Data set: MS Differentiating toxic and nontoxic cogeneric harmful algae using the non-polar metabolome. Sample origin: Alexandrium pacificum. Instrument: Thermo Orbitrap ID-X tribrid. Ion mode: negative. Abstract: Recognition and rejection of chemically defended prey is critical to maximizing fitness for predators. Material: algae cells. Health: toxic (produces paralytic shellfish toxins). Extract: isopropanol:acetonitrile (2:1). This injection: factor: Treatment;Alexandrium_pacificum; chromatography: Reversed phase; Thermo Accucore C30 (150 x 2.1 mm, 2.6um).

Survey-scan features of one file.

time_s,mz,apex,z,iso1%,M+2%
320,704.515,2.0e5,-,-,-
320,1517.057,1.5e5,1,108,-
320,805.668,1.4e5,1,57,-
320,1090.507,1.2e5,-,-,-
321,722.503,2.6e5,1,35,-
321,831.559,1.7e5,1,51,-
322,676.513,2.1e5,1,59,-
322,856.608,1.8e5,1,57,-
322,598.497,1.8e5,1,58,-
322,614.517,1.4e5,1,58,-
322,787.552,3.2e5,1,68,-
322,993.560,3.0e5,1,78,30
322,684.487,2.2e5,-,-,-
322,687.614,1.3e5,-,-,-
322,759.615,1.3e5,-,-,-
323,800.626,6.8e5,1,46,14
323,905.652,6.4e5,1,75,19
323,900.658,5.7e5,1,52,25
323,775.558,4.0e5,-,-,-
323,560.481,3.3e5,1,25,23
323,1015.566,1.8e5,1,61,-
323,1353.008,1.3e5,-,-,-
323,760.618,1.3e5,-,-,-
323,638.497,1.2e5,-,-,-
323,819.615,1.1e5,-,-,-
323,1354.005,5.0e5,1,83,42
323,1380.004,2.5e5,1,84,44
323,667.515,2.3e5,1,46,-
323,694.524,1.6e5,1,50,-
323,740.514,1.3e5,-,-,-
323,879.636,1.2e5,1,69,-
323,757.507,1.1e5,-,-,-
324,797.500,7.3e5,1,50,19
324,799.483,6.0e5,1,58,18
324,1121.934,3.7e5,1,89,28
324,1043.587,3.4e5,-,-,-
324,796.503,2.3e5,-,-,-
324,173.436,1.9e5,-,-,-
324,527.433,1.5e5,-,-,-
324,811.594,1.4e5,1,42,-
324,616.507,1.4e5,-,-,-
324,1059.494,1.4e5,1,72,-
324,580.530,1.3e5,-,-,-
324,1067.597,1.3e5,1,75,-
324,846.634,1.1e5,-,-,-
324,255.233,2.9e5,-,-,-
324,507.443,2.6e5,-,-,-
324,779.725,2.4e5,1,51,-
324,844.595,1.6e5,-,-,-
324,797.630,1.5e5,-,-,-
324,1019.663,1.3e5,-,-,-
324,996.666,1.1e5,-,-,-
325,1037.511,3.8e5,1,57,22
325,985.536,2.8e5,1,58,39
325,897.662,1.7e5,1,70,-
325,743.583,1.7e5,-,-,-
325,693.531,1.5e5,1,43,53
325,691.515,1.4e5,1,52,-
325,991.506,3.3e5,1,72,22
325,869.561,3.2e5,1,74,-
325,947.678,2.3e5,1,80,34
325,991.688,1.5e5,-,-,-
325,509.459,1.2e5,1,49,-
326,1007.865,4.0e5,1,79,36
326,986.540,2.4e5,1,44,-
326,1044.584,1.6e5,-,-,-
326,170.833,1.3e5,-,-,-
327,1352.029,7.3e5,1,91,39
327,791.545,2.5e5,1,46,44
327,1406.020,1.4e5,-,-,-
327,594.510,1.3e5,1,49,-
327,989.673,1.1e5,-,-,-
327,467.284,5.3e5,1,34,-
327,913.534,4.9e5,1,74,18
327,1636.048,4.5e5,1,142,102
327,1305.900,3.2e5,1,98,42
327,1163.381,1.8e5,1,51,-
327,995.663,1.6e5,-,-,-
327,858.595,1.6e5,1,49,-
327,709.574,1.1e5,-,-,-
328,367.358,5.4e5,1,27,-
328,1033.881,5.3e5,1,85,28
328,1378.044,4.6e5,1,87,51
328,952.547,4.1e5,1,74,24
328,1289.905,3.4e5,1,116,56
328,1363.941,3.0e5,1,67,52
328,735.589,2.5e5,1,43,-
328,1380.022,2.1e5,1,116,-
328,367.264,1.7e5,-,-,-
328,717.568,1.4e5,-,-,-
328,1060.718,1.2e5,-,-,-
328,825.498,5.6e5,1,59,16
328,759.587,1.3e5,-,-,-
328,787.610,1.3e5,1,59,-
329,887.626,1.3e5,-,-,-
329,1273.874,2.2e5,1,96,44
329,761.605,1.5e5,1,50,-
329,1619.038,1.2e5,1,62,-
329,1504.092,1.2e5,1,94,-
329,707.656,1.2e5,-,-,-
